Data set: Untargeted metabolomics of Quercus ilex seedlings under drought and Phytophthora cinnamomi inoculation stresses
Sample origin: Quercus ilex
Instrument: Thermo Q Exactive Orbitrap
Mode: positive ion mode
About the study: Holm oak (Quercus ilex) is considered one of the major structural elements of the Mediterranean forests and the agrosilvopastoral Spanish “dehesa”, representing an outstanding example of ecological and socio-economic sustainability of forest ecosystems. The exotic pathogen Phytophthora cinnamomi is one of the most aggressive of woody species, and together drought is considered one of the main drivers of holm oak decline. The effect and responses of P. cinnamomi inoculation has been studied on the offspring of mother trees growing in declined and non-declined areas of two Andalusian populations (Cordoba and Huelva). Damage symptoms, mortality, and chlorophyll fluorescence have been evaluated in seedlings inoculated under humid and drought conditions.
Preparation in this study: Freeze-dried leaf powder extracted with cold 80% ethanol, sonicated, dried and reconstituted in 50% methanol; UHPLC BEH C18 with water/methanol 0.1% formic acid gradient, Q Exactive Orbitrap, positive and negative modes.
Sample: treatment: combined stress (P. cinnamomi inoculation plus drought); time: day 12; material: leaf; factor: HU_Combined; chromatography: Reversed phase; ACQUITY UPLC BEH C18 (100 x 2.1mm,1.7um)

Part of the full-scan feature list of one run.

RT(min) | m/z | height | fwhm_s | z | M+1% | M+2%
6.29 | 181.1219 | 4.1e7 | 3 | 1 | 12 | -
6.29 | 123.1165 | 3.6e7 | 3 | 1 | 10 | -
6.29 | 188.1641 | 2.0e7 | 3 | 1 | 11 | -
6.30 | 340.2590 | 1.2e9 | 3 | 2 | 41 | -
6.30 | 679.5113 | 3.2e8 | 3 | 1 | 41 | 9
6.30 | 701.4930 | 2.2e8 | 4 | 1 | 40 | 9
6.30 | 351.2500 | 1.0e8 | 3 | 2 | 37 | -
6.30 | 359.2321 | 3.7e7 | 3 | 2 | 43 | -
6.31 | 135.1165 | 1.1e8 | 4 | 1 | 11 | 1
6.31 | 325.2271 | 3.8e8 | 3 | 1 | 23 | 2
6.32 | 401.1586 | 1.7e7 | 3 | 1 | 25 | 5
6.32 | 193.1197 | 9.5e7 | 5 | - | - | -
6.32 | 289.1640 | 2.9e7 | 3 | 1 | 15 | 2
6.32 | 153.1271 | 2.9e7 | 4 | 1 | 9 | -
6.32 | 107.0853 | 2.4e7 | 3 | 1 | 10 | -
6.33 | 311.1460 | 2.4e7 | 3 | 1 | 15 | -
6.36 | 207.0988 | 7.9e7 | 3 | 1 | 11 | -
6.37 | 116.9856 | 2.9e7 | 6 | - | - | -
6.38 | 123.1165 | 2.2e7 | 3 | 1 | 10 | -
6.43 | 116.9856 | 3.2e7 | 7 | - | - | -
6.45 | 249.1457 | 3.1e7 | 4 | 1 | 15 | 1
6.45 | 209.1533 | 2.4e7 | 4 | 1 | 14 | -
6.48 | 223.0937 | 3.4e7 | 3 | 1 | 10 | -
6.48 | 165.0907 | 3.0e7 | 3 | 1 | 11 | -
6.50 | 267.1199 | 1.9e7 | 3 | 1 | 12 | -
6.55 | 495.1829 | 3.5e7 | 2 | 1 | 24 | 4
6.55 | 116.9856 | 3.4e7 | 5 | - | - | -
6.55 | 489.2298 | 2.2e7 | 2 | 1 | 36 | 9
6.57 | 209.1145 | 4.2e7 | 3 | 1 | 10 | -
6.57 | 231.1352 | 5.8e7 | 3 | 1 | 14 | 1
6.57 | 169.1219 | 3.6e7 | 3 | 1 | 11 | -
6.57 | 123.1165 | 2.6e7 | 3 | 1 | 9 | -
6.57 | 109.1009 | 2.4e7 | 3 | 1 | 10 | -
6.57 | 127.1115 | 1.9e7 | 3 | 1 | 8 | -
6.58 | 209.1533 | 2.0e8 | 3 | 1 | 14 | 1
6.59 | 396.8010 | 1.3e9 | 3 | 2 | 48 | -
6.59 | 814.5767 | 1.8e8 | 4 | 1 | 48 | 13
6.59 | 792.5947 | 1.7e8 | 3 | 1 | 49 | 13
6.59 | 407.7920 | 1.3e8 | 3 | 2 | 47 | -
6.59 | 415.7740 | 4.1e7 | 3 | 2 | 55 | -
6.59 | 418.7824 | 2.3e7 | 5 | 2 | 51 | -
6.64 | 116.9856 | 3.4e7 | 5 | - | - | -
6.69 | 137.0958 | 1.3e8 | 1 | - | - | -
6.69 | 483.1826 | 2.7e7 | 3 | 1 | 26 | 4
6.70 | 231.1351 | 6.1e8 | 3 | 1 | 14 | 1
6.70 | 191.1426 | 5.7e8 | 3 | 1 | 14 | 1
6.70 | 133.1009 | 4.1e8 | 3 | 1 | 10 | -
6.70 | 137.0958 | 2.2e8 | 2 | 1 | 11 | -
6.70 | 209.1533 | 2.1e8 | 6 | 1 | 15 | 1
6.70 | 149.1322 | 5.9e7 | 3 | 1 | 11 | 1
6.70 | 135.0801 | 3.5e7 | 3 | 1 | 9 | -
6.70 | 417.2990 | 3.3e7 | 3 | 1 | 27 | 6
6.70 | 121.1009 | 2.0e7 | 3 | 1 | 10 | -
6.70 | 163.1477 | 1.8e7 | 3 | 1 | 12 | -
6.70 | 293.1054 | 1.6e7 | 3 | 1 | 18 | -
6.70 | 107.0852 | 1.6e7 | 2 | 1 | 9 | -
6.71 | 173.1320 | 1.6e7 | 3 | 1 | 13 | -
6.72 | 247.1300 | 3.8e7 | 3 | 1 | 14 | -
6.76 | 207.1376 | 2.6e7 | 3 | 1 | 15 | 5
6.78 | 233.1508 | 1.3e8 | 3 | 1 | 14 | 1
6.78 | 459.2191 | 3.2e7 | 3 | 1 | 22 | 4
6.78 | 253.1768 | 1.5e7 | 3 | 1 | 13 | -
6.79 | 211.1689 | 1.1e8 | 3 | 1 | 13 | 1
6.79 | 193.1585 | 5.3e7 | 3 | 1 | 14 | 1
6.79 | 135.1165 | 2.2e7 | 3 | 1 | 11 | -
6.82 | 453.3429 | 3.1e8 | 3 | 2 | 55 | -
6.82 | 927.6600 | 5.8e7 | 3 | 1 | 56 | 17
6.82 | 464.3339 | 5.2e7 | 3 | 2 | 51 | -
6.82 | 472.3160 | 1.9e7 | 3 | 2 | 48 | -
6.85 | 475.3246 | 2.7e7 | 4 | 2 | 55 | -
6.86 | 177.1634 | 1.6e7 | 3 | 1 | 13 | -
6.88 | 249.1457 | 3.3e7 | 3 | 1 | 14 | 1
6.88 | 209.1533 | 4.2e7 | 3 | 1 | 14 | 1
6.93 | 181.1219 | 7.2e7 | 3 | 1 | 12 | -
6.93 | 203.1039 | 4.1e7 | 3 | 1 | 12 | -
6.98 | 251.1614 | 1.7e7 | 3 | 1 | 13 | -
7.01 | 531.8668 | 3.1e7 | 3 | 2 | 65 | -
7.01 | 509.8850 | 3.1e7 | 3 | 2 | 62 | -
7.01 | 520.8757 | 1.7e7 | 3 | 2 | 61 | -
7.04 | 209.1534 | 2.5e7 | 3 | 1 | 13 | -
7.11 | 116.9856 | 4.0e7 | 28 | - | - | -
7.15 | 295.1019 | 3.2e7 | 3 | 1 | 13 | 2
7.15 | 145.0492 | 1.5e7 | 3 | 1 | 7 | -
7.15 | 259.0807 | 1.4e7 | 3 | 1 | 12 | -
7.15 | 480.2435 | 2.1e8 | 4 | 1 | 23 | 5
7.15 | 942.4520 | 2.7e7 | 3 | 1 | 46 | 15
7.15 | 123.1165 | 2.7e7 | 4 | - | - | -
7.15 | 589.1962 | 1.7e7 | 3 | 1 | 25 | 6
7.16 | 947.4076 | 7.4e7 | 3 | 1 | 49 | 16
7.16 | 283.1535 | 1.5e7 | 3 | 1 | 16 | -
7.16 | 485.1986 | 4.5e8 | 5 | 1 | 23 | 4
7.16 | 482.1900 | 1.9e7 | 4 | 2 | 48 | -
7.18 | 251.0854 | 3.2e7 | 5 | - | - | -
7.26 | 471.2193 | 2.5e7 | 4 | 1 | 23 | -
7.27 | 187.1325 | 1.2e8 | 3 | 1 | 11 | -
7.27 | 123.1166 | 2.8e7 | 4 | 1 | 10 | -
7.27 | 383.2761 | 2.7e7 | 4 | 1 | 21 | -
7.27 | 293.1354 | 2.4e7 | 3 | 1 | 16 | 2
7.28 | 209.1145 | 2.9e8 | 3 | 1 | 11 | -
7.28 | 109.1010 | 1.1e8 | 3 | 1 | 9 | -
7.28 | 169.1220 | 8.6e7 | 3 | 1 | 11 | -
7.28 | 271.0848 | 1.7e7 | 3 | 1 | 13 | -
7.28 | 127.1115 | 1.4e7 | 3 | 1 | 9 | -
7.28 | 151.1114 | 1.4e7 | 3 | 1 | 11 | -
7.31 | 116.9856 | 4.2e7 | 2 | - | - | -
7.32 | 367.1510 | 1.7e7 | 3 | 1 | 21 | 3
7.35 | 499.2141 | 1.8e7 | 4 | 1 | 24 | 4
7.40 | 116.9857 | 4.6e7 | 5 | - | - | -
7.45 | 116.9857 | 4.6e7 | 2 | - | - | -
7.48 | 487.2142 | 1.9e7 | 5 | 1 | 24 | -
7.55 | 245.0781 | 9.4e7 | 3 | 1 | 13 | 1
7.55 | 177.0543 | 4.1e7 | 3 | 1 | 10 | -
7.55 | 149.0230 | 2.9e7 | 3 | 1 | 8 | -
7.55 | 223.0962 | 2.7e7 | 3 | 1 | 13 | -
7.58 | 383.2762 | 1.9e7 | 5 | 1 | 22 | -
7.59 | 293.1720 | 2.1e7 | 3 | 1 | 15 | 1
7.62 | 221.1145 | 1.6e7 | 3 | 1 | 12 | -
7.69 | 158.1536 | 2.3e7 | 3 | 1 | 10 | -
7.78 | 385.2919 | 4.7e7 | 5 | 1 | 21 | 3
7.85 | 251.1250 | 7.5e7 | 3 | 1 | 13 | 1
7.85 | 257.1743 | 1.4e7 | 3 | 1 | 14 | -
7.89 | 351.2137 | 1.9e7 | 3 | 1 | 19 | 2
7.94 | 251.1250 | 2.2e7 | 3 | 1 | 13 | -
8.08 | 183.0802 | 3.8e7 | 3 | 1 | 13 | 1
8.21 | 673.3911 | 1.5e7 | 4 | 1 | 41 | 11
8.26 | 276.2682 | 9.7e7 | 3 | 1 | 20 | 2
8.38 | 367.2813 | 1.4e7 | 3 | 1 | 21 | 3
8.54 | 369.2971 | 4.4e7 | 4 | 1 | 21 | 3
8.64 | 239.1614 | 2.3e7 | 4 | 1 | 13 | -
8.67 | 214.2525 | 5.9e8 | 3 | 1 | 15 | 1
8.67 | 290.2838 | 3.8e7 | 3 | 1 | 21 | 2
8.67 | 84.9594 | 1.5e7 | 12 | - | - | -
8.70 | 367.2813 | 2.1e7 | 4 | 1 | 22 | 2
8.75 | 437.1929 | 1.8e8 | 4 | 1 | 26 | 4
8.75 | 415.2111 | 9.9e7 | 3 | 1 | 25 | 4
8.75 | 432.2377 | 7.9e7 | 3 | 1 | 26 | 4
8.75 | 149.0958 | 5.9e7 | 3 | 1 | 11 | -
8.75 | 851.3962 | 2.6e7 | 3 | 1 | 54 | 16
8.75 | 200.2370 | 2.4e7 | 3 | 1 | 14 | 1
8.75 | 453.1664 | 1.6e7 | 4 | 1 | 26 | 6
8.80 | 230.2474 | 6.4e8 | 3 | 1 | 15 | 1
8.80 | 459.4874 | 2.0e7 | 3 | 1 | 30 | 4
8.81 | 149.0119 | 8.9e7 | 88 | - | - | -
8.84 | 367.2813 | 2.8e7 | 3 | 1 | 22 | 2
8.84 | 819.4485 | 1.5e7 | 3 | 1 | 48 | 13
8.88 | 84.9594 | 1.5e7 | 7 | - | - | -
8.89 | 116.9856 | 8.0e7 | 89 | - | - | -
8.91 | 133.0343 | 1.9e7 | 98 | 1 | 13 | -
8.93 | 299.1614 | 3.2e7 | 2 | 1 | 18 | 2
8.93 | 819.4498 | 2.0e7 | 2 | 1 | 44 | 12
8.93 | 453.3352 | 1.9e7 | 2 | 1 | 33 | -
8.95 | 91.0538 | 7.0e7 | 2 | 1 | 10 | -
8.97 | 304.2992 | 1.1e10 | 5 | 1 | 22 | 2
8.97 | 91.0538 | 8.5e7 | 3 | 1 | 8 | -
8.97 | 653.6022 | 4.6e7 | 3 | 1 | 44 | 13
9.03 | 91.0541 | 2.0e7 | 1 | - | - | -
9.04 | 333.2028 | 1.5e7 | 3 | 1 | 20 | -
9.12 | 290.2838 | 5.7e7 | 3 | 1 | 21 | 2
9.13 | 84.9594 | 1.5e7 | 8 | 1 | 1 | -
9.16 | 299.1613 | 1.5e7 | 3 | 1 | 18 | 2
9.19 | 84.9595 | 1.5e7 | 6 | - | - | -
9.29 | 84.9595 | 1.6e7 | 4 | 1 | 1 | -
9.31 | 318.3151 | 3.4e7 | 3 | 1 | 23 | 3
9.35 | 84.9595 | 1.7e7 | 4 | - | - | -
9.36 | 242.2838 | 1.4e8 | 3 | 1 | 18 | 1
9.41 | 84.9594 | 1.5e7 | 4 | 1 | 1 | -
9.43 | 301.1406 | 8.8e7 | 3 | 1 | 18 | 2
9.43 | 279.1587 | 2.8e7 | 2 | 1 | 17 | 2
9.44 | 258.2788 | 2.5e8 | 3 | 1 | 17 | 1
9.45 | 345.2030 | 2.4e7 | 2 | 1 | 20 | 2
9.45 | 116.9856 | 9.8e7 | 30 | - | - | -
9.45 | 133.0343 | 2.4e7 | 32 | - | - | -
9.45 | 84.9594 | 1.7e7 | 3 | - | - | -
9.46 | 335.1249 | 7.8e7 | 3 | 1 | 20 | 2
9.47 | 313.1429 | 2.1e7 | 3 | 1 | 22 | 2
9.51 | 301.1406 | 5.2e8 | 3 | 1 | 18 | 2
9.51 | 279.1587 | 1.7e8 | 3 | 1 | 17 | 2
9.51 | 149.0230 | 9.6e7 | 2 | 1 | 9 | 1
9.51 | 579.2919 | 4.3e7 | 2 | 1 | 36 | 7
9.51 | 205.0856 | 3.6e7 | 2 | 1 | 12 | -
9.51 | 163.0386 | 3.0e7 | 3 | 1 | 11 | -
9.51 | 181.0491 | 2.3e7 | 3 | 1 | 11 | -
9.53 | 315.1925 | 3.2e7 | 3 | 1 | 20 | 2
9.53 | 293.2104 | 1.7e7 | 3 | 1 | 18 | -
9.54 | 91.0539 | 2.0e7 | 2 | 1 | 9 | 7
9.55 | 332.3305 | 4.3e9 | 3 | 1 | 25 | 3
9.56 | 91.0542 | 1.8e7 | 2 | - | - | -
9.59 | 317.2083 | 6.0e7 | 3 | 1 | 18 | 2
9.59 | 277.2159 | 4.9e7 | 3 | 1 | 19 | 2
9.60 | 84.9594 | 1.6e7 | 4 | - | - | -
9.63 | 84.9594 | 1.7e7 | 2 | - | - | -
9.67 | 84.9595 | 1.7e7 | 3 | - | - | -
9.71 | 326.3777 | 4.6e7 | 3 | 1 | 24 | 3
9.71 | 84.9595 | 1.9e7 | 5 | - | - | -
9.73 | 320.2555 | 1.7e7 | 3 | 1 | 19 | 2
9.74 | 315.1926 | 2.1e7 | 2 | 1 | 19 | 2
9.74 | 295.1877 | 6.7e7 | 2 | 1 | 16 | 2
9.74 | 273.2057 | 1.8e7 | 2 | 1 | 16 | -
9.78 | 84.9595 | 1.7e7 | 4 | - | - | -
9.80 | 309.2032 | 2.1e7 | 2 | 1 | 17 | 2
9.81 | 248.1982 | 7.7e7 | 2 | 1 | 15 | 1
9.81 | 226.2163 | 5.7e7 | 2 | 1 | 14 | 1
9.87 | 395.2761 | 1.5e7 | 2 | 1 | 22 | 3
9.92 | 699.3553 | 2.0e7 | 2 | 1 | 37 | 10
9.96 | 360.3621 | 4.6e7 | 3 | 1 | 26 | 3
9.96 | 329.2084 | 4.9e7 | 2 | 1 | 21 | 3
9.97 | 84.9595 | 1.8e7 | 5 | - | - | -
10.01 | 699.3553 | 4.0e7 | 2 | 1 | 37 | 9
10.01 | 353.2680 | 1.7e7 | 2 | 1 | 20 | 3
10.03 | 321.2395 | 2.4e7 | 2 | 1 | 20 | 2
10.05 | 228.2319 | 2.7e7 | 2 | 1 | 14 | -
10.05 | 250.2137 | 2.0e7 | 2 | 1 | 15 | -
10.08 | 537.3026 | 4.0e7 | 2 | 1 | 31 | 6
10.08 | 84.9594 | 1.8e7 | 4 | 1 | 1 | -
10.16 | 463.2658 | 2.5e7 | 5 | 1 | 27 | 5
10.16 | 84.9595 | 1.8e7 | 2 | - | - | -
10.17 | 537.3029 | 6.6e7 | 2 | 1 | 29 | 6
10.21 | 250.2138 | 2.0e8 | 2 | 1 | 15 | 1
10.21 | 228.2319 | 2.0e8 | 2 | 1 | 15 | 1
10.23 | 352.2453 | 2.0e7 | 2 | 1 | 19 | 2
10.24 | 300.2294 | 1.5e8 | 4 | 1 | 19 | 2
10.24 | 278.2476 | 6.2e7 | 3 | 1 | 18 | 2
10.25 | 388.3933 | 1.1e8 | 2 | 1 | 28 | 4
10.30 | 375.2501 | 5.1e7 | 2 | 1 | 23 | 3
10.32 | 352.2452 | 3.4e7 | 2 | 1 | 21 | 6
10.32 | 87.0803 | 2.8e7 | 19 | - | - | -
10.33 | 276.2294 | 6.3e8 | 2 | 1 | 18 | 1
10.33 | 254.2474 | 5.3e8 | 2 | 1 | 17 | 1
10.33 | 338.1996 | 2.9e7 | 2 | 1 | 17 | 2
10.33 | 529.4694 | 2.6e7 | 2 | 1 | 34 | 6
10.36 | 264.2295 | 4.1e7 | 3 | 1 | 16 | 1
10.37 | 242.2475 | 4.9e7 | 3 | 1 | 15 | 1
10.37 | 87.0803 | 2.9e7 | 3 | - | - | -
10.37 | 375.2501 | 2.5e8 | 2 | 1 | 23 | 3
10.37 | 353.2681 | 2.7e7 | 2 | 1 | 22 | -
10.37 | 370.2946 | 1.5e7 | 2 | 1 | 23 | -
10.41 | 297.2396 | 2.4e7 | 2 | 1 | 17 | -
10.41 | 337.2343 | 1.9e7 | 2 | 1 | 18 | -
10.42 | 341.2657 | 1.5e7 | 2 | 1 | 19 | 2
10.43 | 84.9595 | 1.9e7 | 16 | - | - | -
10.44 | 84.9594 | 2.0e7 | 3 | - | - | -
10.45 | 264.2294 | 2.8e7 | 2 | 1 | 16 | -
10.45 | 242.2474 | 2.2e7 | 2 | 1 | 15 | -
10.48 | 302.2449 | 1.1e9 | 2 | 1 | 19 | 2
10.48 | 280.2631 | 5.9e8 | 2 | 1 | 19 | 2
10.48 | 364.2152 | 3.8e7 | 2 | 1 | 19 | 2
10.48 | 263.2365 | 3.1e7 | 2 | 1 | 19 | -
10.48 | 559.5187 | 1.5e7 | 2 | 1 | 41 | 10
10.49 | 84.9594 | 1.9e7 | 3 | - | - | -
10.49 | 87.0802 | 3.8e7 | 4 | - | - | -
10.50 | 399.3073 | 2.1e7 | 4 | 1 | 21 | 3
10.50 | 355.2812 | 1.9e7 | 3 | 1 | 20 | 3
10.51 | 443.3334 | 1.7e7 | 3 | 1 | 25 | 4
10.54 | 268.2631 | 7.8e7 | 2 | 1 | 19 | 1
10.54 | 337.2707 | 3.5e8 | 2 | 1 | 21 | 2
10.54 | 297.2785 | 9.7e7 | 2 | 1 | 21 | 2
10.54 | 290.2451 | 9.1e7 | 2 | 1 | 18 | 1
10.55 | 84.9594 | 2.0e7 | 3 | - | - | -
10.55 | 481.3643 | 3.0e7 | 2 | 1 | 33 | 6
10.56 | 87.0803 | 4.1e7 | 6 | - | - | -
10.59 | 317.1784 | 2.7e7 | 2 | 1 | 18 | 2
10.59 | 323.1952 | 1.7e7 | 2 | 1 | 17 | -
10.59 | 377.2658 | 8.3e7 | 2 | 1 | 23 | 3
10.59 | 278.2450 | 1.7e7 | 2 | 1 | 16 | -
10.65 | 84.9595 | 2.0e7 | 3 | - | - | -
10.65 | 278.2451 | 3.4e8 | 2 | 1 | 17 | 1
10.65 | 256.2631 | 2.4e8 | 2 | 1 | 17 | 1
10.65 | 533.5008 | 1.7e7 | 2 | 1 | 35 | 6
10.67 | 481.3647 | 6.9e7 | 2 | 1 | 34 | 5
10.68 | 87.0803 | 4.4e7 | 2 | - | - | -
10.68 | 133.0343 | 3.5e7 | 70 | - | - | -
10.69 | 87.0802 | 4.6e7 | 4 | - | - | -
10.69 | 84.9594 | 2.0e7 | 4 | - | - | -
10.69 | 353.2655 | 1.5e7 | 2 | 1 | 18 | -
10.73 | 304.2605 | 2.4e9 | 2 | 1 | 19 | 2
10.73 | 282.2787 | 1.9e9 | 2 | 1 | 19 | 2
10.73 | 585.5319 | 1.4e8 | 2 | 1 | 40 | 8
10.73 | 563.5499 | 1.2e8 | 2 | 1 | 37 | 8
10.73 | 366.2308 | 7.2e7 | 3 | 1 | 19 | 2
10.73 | 372.2477 | 2.4e7 | 2 | 1 | 22 | -
10.73 | 301.2521 | 1.6e7 | 2 | 2 | 35 | -
10.73 | 265.2520 | 1.6e7 | 2 | 1 | 18 | -
10.76 | 353.2658 | 1.1e8 | 2 | 1 | 20 | 2
10.77 | 292.2606 | 3.0e7 | 2 | 1 | 20 | 2
10.77 | 270.2787 | 2.2e7 | 2 | 1 | 19 | 2
10.77 | 84.9594 | 2.1e7 | 4 | - | - | -
10.82 | 379.2814 | 1.3e8 | 2 | 1 | 24 | 3
10.82 | 84.9594 | 2.1e7 | 1 | - | - | -
10.83 | 87.0803 | 5.4e7 | 2 | - | - | -
10.85 | 87.0802 | 5.4e7 | 2 | - | - | -
10.86 | 84.9594 | 2.2e7 | 3 | - | - | -
10.89 | 84.9595 | 2.2e7 | 2 | - | - | -
10.90 | 87.0802 | 5.7e7 | 3 | - | - | -
10.95 | 84.9595 | 2.2e7 | 2 | - | - | -
10.96 | 87.0802 | 5.6e7 | 4 | - | - | -
10.96 | 647.5686 | 2.3e7 | 2 | 1 | 42 | 10
10.99 | 90.9764 | 1.6e7 | 9 | 1 | 2 | -
11.00 | 306.2762 | 1.5e7 | 2 | 1 | 20 | -
11.03 | 84.9595 | 2.4e7 | 6 | - | - | -
11.03 | 522.5963 | 3.1e7 | 2 | 1 | 41 | 8
11.04 | 413.2657 | 7.8e7 | 2 | 1 | 25 | 4
11.05 | 393.2968 | 2.3e7 | 2 | 1 | 23 | 3
11.06 | 87.0803 | 5.9e7 | 1 | - | - | -
11.07 | 87.0802 | 6.5e7 | 3 | - | - | -
11.07 | 84.9595 | 2.2e7 | 2 | - | - | -
11.08 | 90.9764 | 1.9e7 | 6 | - | - | -
11.14 | 550.6276 | 3.3e7 | 2 | 1 | 42 | 9
11.14 | 87.0803 | 6.4e7 | 2 | - | - | -
11.15 | 84.9595 | 2.5e7 | 2 | - | - | -
11.17 | 90.9764 | 1.9e7 | 4 | - | - | -
11.20 | 87.0803 | 6.6e7 | 3 | - | - | -
11.20 | 84.9595 | 2.5e7 | 2 | - | - | -
11.22 | 187.0574 | 1.6e7 | 138 | - | - | -
11.23 | 84.9595 | 2.4e7 | 2 | - | - | -
11.24 | 87.0803 | 6.1e7 | 2 | - | - | -
11.25 | 87.0803 | 6.7e7 | 3 | - | - | -
11.25 | 84.9595 | 2.6e7 | 5 | - | - | -
11.30 | 441.2967 | 2.8e7 | 7 | 1 | 28 | 5
11.34 | 87.0803 | 6.3e7 | 2 | - | - | -
11.35 | 87.0803 | 7.4e7 | 3 | - | - | -
11.35 | 84.9595 | 2.7e7 | 2 | - | - | -
11.37 | 84.9595 | 2.7e7 | 2 | - | - | -
11.42 | 90.9764 | 2.3e7 | 18 | - | - | -
11.47 | 84.9595 | 2.7e7 | 5 | - | - | -
11.51 | 87.0803 | 6.7e7 | 1 | - | - | -
11.52 | 87.0802 | 6.8e7 | 3 | - | - | -
11.53 | 90.9764 | 2.4e7 | 4 | - | - | -
11.57 | 90.9764 | 2.4e7 | 3 | - | - | -
11.58 | 84.9595 | 2.8e7 | 9 | - | - | -
11.60 | 133.0343 | 7.9e7 | 44 | - | - | -
11.66 | 87.0803 | 7.3e7 | 2 | - | - | -
11.66 | 84.9595 | 2.9e7 | 5 | - | - | -
11.68 | 87.0803 | 6.8e7 | 2 | - | - | -
11.71 | 90.9764 | 2.4e7 | 7 | - | - | -
11.72 | 84.9595 | 2.9e7 | 1 | - | - | -
11.74 | 90.9765 | 2.6e7 | 3 | - | - | -
11.75 | 133.0343 | 9.1e7 | 9 | - | - | -
11.76 | 87.0803 | 7.2e7 | 2 | - | - | -
11.78 | 84.9595 | 3.0e7 | 4 | - | - | -
11.79 | 133.0343 | 9.3e7 | 3 | - | - | -
11.79 | 90.9764 | 2.6e7 | 3 | - | - | -
11.81 | 87.0803 | 6.4e7 | 2 | - | - | -
11.85 | 87.0803 | 7.0e7 | 4 | - | - | -
11.85 | 84.9595 | 3.1e7 | 4 | - | - | -
11.86 | 133.0344 | 9.8e7 | 4 | - | - | -
11.86 | 90.9765 | 2.7e7 | 6 | - | - | -
11.87 | 133.0343 | 9.6e7 | 2 | - | - | -
11.89 | 84.9595 | 3.1e7 | 2 | - | - | -
11.94 | 133.0343 | 1.0e8 | 4 | - | - | -
11.95 | 84.9595 | 3.1e7 | 4 | - | - | -
11.99 | 90.9764 | 2.7e7 | 9 | - | - | -
12.01 | 84.9595 | 3.4e7 | 5 | - | - | -
12.04 | 497.3958 | 5.0e7 | 3 | 1 | 33 | 6
12.06 | 87.0803 | 7.2e7 | 5 | - | - | -
12.10 | 116.9857 | 2.0e8 | 85 | - | - | -
12.10 | 84.9595 | 3.1e7 | 3 | - | - | -
12.14 | 87.0803 | 7.1e7 | 9 | - | - | -
12.18 | 90.9765 | 2.7e7 | 10 | - | - | -
12.19 | 133.0344 | 1.2e8 | 16 | - | - | -
12.23 | 87.0803 | 6.9e7 | 2 | - | - | -
12.28 | 90.9765 | 2.8e7 | 3 | - | - | -
12.34 | 84.9595 | 3.2e7 | 6 | 1 | 2 | -
12.35 | 133.0344 | 1.3e8 | 8 | - | - | -
12.35 | 87.0803 | 6.9e7 | 5 | - | - | -
12.38 | 133.0344 | 1.3e8 | 4 | - | - | -
12.39 | 87.0803 | 6.6e7 | 3 | - | - | -
12.39 | 84.9595 | 3.3e7 | 2 | - | - | -
12.41 | 90.9765 | 2.9e7 | 5 | - | - | -
12.44 | 84.9595 | 3.2e7 | 3 | - | - | -
12.45 | 133.0344 | 1.3e8 | 1 | - | - | -
12.45 | 226.9511 | 1.8e7 | 118 | - | - | -
12.46 | 87.0803 | 6.6e7 | 4 | - | - | -
12.48 | 84.9595 | 3.4e7 | 3 | - | - | -
12.50 | 87.0803 | 6.6e7 | 6 | - | - | -
12.52 | 74.0963 | 1.8e7 | 137 | - | - | -
12.54 | 90.9765 | 2.9e7 | 8 | - | - | -
12.57 | 84.9595 | 3.9e7 | 3 | - | - | -
12.58 | 87.0803 | 7.0e7 | 3 | - | - | -
12.59 | 87.0803 | 6.9e7 | 2 | - | - | -
12.60 | 133.0344 | 1.4e8 | 9 | - | - | -
12.60 | 84.9595 | 3.2e7 | 2 | - | - | -
12.65 | 569.4323 | 2.9e7 | 3 | 1 | 39 | 7
12.65 | 553.4586 | 8.8e7 | 3 | 1 | 39 | 8
12.67 | 87.0803 | 6.5e7 | 4 | - | - | -
12.70 | 158.9638 | 2.0e7 | 131 | - | - | -
12.70 | 90.9765 | 2.8e7 | 2 | 1 | 2 | -
12.72 | 165.0605 | 3.1e7 | 89 | - | - | -
12.73 | 133.0344 | 1.4e8 | 11 | - | - | -
12.73 | 90.9765 | 2.9e7 | 5 | - | - | -
12.74 | 84.9595 | 3.7e7 | 7 | - | - | -
12.74 | 201.1095 | 1.8e8 | 111 | - | - | -
12.77 | 142.9478 | 2.0e7 | 84 | - | - | -
12.79 | 87.0803 | 7.1e7 | 8 | - | - | -
12.80 | 84.9595 | 3.4e7 | 3 | - | - | -
12.82 | 90.9765 | 2.8e7 | 8 | - | - | -
12.87 | 84.9595 | 3.6e7 | 3 | - | - | -
12.90 | 84.9595 | 4.0e7 | 3 | - | - | -
12.90 | 87.0803 | 7.2e7 | 5 | - | - | -
12.94 | 90.9765 | 2.5e7 | 5 | - | - | -
12.94 | 87.0803 | 7.3e7 | 3 | - | - | -
